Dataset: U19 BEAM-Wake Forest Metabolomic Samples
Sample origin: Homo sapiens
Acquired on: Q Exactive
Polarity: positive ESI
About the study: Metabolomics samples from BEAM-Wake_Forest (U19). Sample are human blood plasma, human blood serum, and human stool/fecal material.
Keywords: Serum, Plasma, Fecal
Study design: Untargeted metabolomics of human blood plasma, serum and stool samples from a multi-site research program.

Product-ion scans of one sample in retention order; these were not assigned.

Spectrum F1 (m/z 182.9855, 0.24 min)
125.0211: 100

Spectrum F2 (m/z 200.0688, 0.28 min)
80.9480: 69, 82.9450: 100, 139.0869: 5, 164.9301: 17

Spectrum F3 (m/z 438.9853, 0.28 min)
80.9480: 32, 82.9450: 16, 96.9218: 31, 98.9189: 5, 140.9040: 5, 154.9693: 8, 162.0500: 7, 164.9302: 21, 199.9912: 6, 207.0144: 8, 207.0510: 4, 222.8888: 12, 224.8858: 5, 381.0279: 10, 403.0077: 100, 404.0110: 9

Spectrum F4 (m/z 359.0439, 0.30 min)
62.9822: 10, 132.0035: 9, 134.0191: 5, 138.0529: 4, 146.0191: 5, 160.0346: 3, 189.0614: 3, 199.9911: 20, 204.0246: 15, 255.0328: 10, 257.0484: 9, 269.0485: 60, 270.0524: 4, 287.0591: 16, 301.0383: 14, 315.0540: 5, 359.0440: 100

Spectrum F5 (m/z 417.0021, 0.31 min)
80.9480: 41, 82.9450: 8, 199.9911: 26, 213.0000: 7, 228.9737: 6, 250.9556: 8, 255.0331: 8, 269.0493: 4, 323.0202: 7, 337.0356: 6, 359.0437: 8, 381.0258: 100, 382.0288: 12

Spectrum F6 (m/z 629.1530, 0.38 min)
204.0246: 5, 315.0799: 17, 337.0620: 100, 338.0655: 11

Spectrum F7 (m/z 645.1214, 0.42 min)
160.0605: 11, 293.0980: 5, 309.0378: 5, 353.0372: 100, 354.0377: 15, 486.8116: 5

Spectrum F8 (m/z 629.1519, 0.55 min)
204.0245: 6, 315.0798: 17, 337.0621: 100, 338.0657: 12

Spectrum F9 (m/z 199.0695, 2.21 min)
55.9349: 14, 70.9581: 8, 88.9685: 17, 90.9477: 4, 105.0700: 5, 106.9921: 12, 107.9506: 12, 114.9717: 5, 117.9349: 5, 125.0029: 11, 125.9612: 5, 128.9510: 100, 135.9457: 27, 146.9616: 28, 153.9562: 6, 158.0031: 12, 158.9614: 36, 176.9722: 6, 181.0584: 5, 199.0695: 9

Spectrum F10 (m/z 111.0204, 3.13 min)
77.9990: 11, 87.0041: 44, 88.0043: 100, 89.0020: 44, 97.0096: 30, 98.0073: 13

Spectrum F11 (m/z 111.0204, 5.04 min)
77.9989: 12, 78.9992: 5, 87.0041: 42, 88.0043: 100, 89.0020: 44, 97.0096: 27, 98.0073: 10

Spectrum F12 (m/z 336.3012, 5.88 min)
81.0699: 3, 89.0596: 3, 95.0857: 8, 109.1013: 5, 121.1014: 4, 125.0211: 4, 126.0664: 4, 139.1568: 3, 151.0966: 11, 158.9639: 4, 184.0727: 3, 193.0839: 4, 336.3010: 100

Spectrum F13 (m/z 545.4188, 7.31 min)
50.9992: 4, 56.0506: 5, 67.0545: 5, 69.0466: 4, 69.0702: 8, 95.0856: 11, 107.0858: 7, 123.0418: 6, 140.1320: 5, 273.7659: 6, 274.1118: 6, 384.4313: 6, 473.4538: 6, 545.4188: 100

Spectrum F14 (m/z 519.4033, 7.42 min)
81.0700: 5, 87.0441: 6, 95.0855: 4, 115.0391: 4, 239.1618: 100, 240.1650: 14, 303.2296: 17, 519.4036: 5

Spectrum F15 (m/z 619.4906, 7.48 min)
339.2507: 100, 340.2542: 19, 619.4913: 22

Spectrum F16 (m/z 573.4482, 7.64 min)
57.0705: 16, 62.9021: 9, 67.0546: 11, 69.0702: 15, 71.0859: 17, 81.0702: 21, 83.0857: 13, 85.1015: 15, 95.0856: 15, 109.1015: 10, 121.1016: 10, 130.9885: 9, 149.1327: 9, 157.0451: 9, 183.8118: 8, 195.0996: 12, 197.9172: 8, 295.2246: 15, 295.9862: 8, 419.4249: 13, 516.5961: 9, 573.4487: 100

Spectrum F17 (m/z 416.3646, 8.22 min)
150.0677: 26, 151.0755: 100, 152.0787: 9, 152.0834: 7, 177.0912: 4, 191.1070: 24, 416.3649: 54

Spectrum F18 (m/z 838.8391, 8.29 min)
90.9766: 45, 158.9641: 50, 184.0737: 15, 226.9514: 100, 227.9549: 5, 362.9262: 17, 430.9135: 7
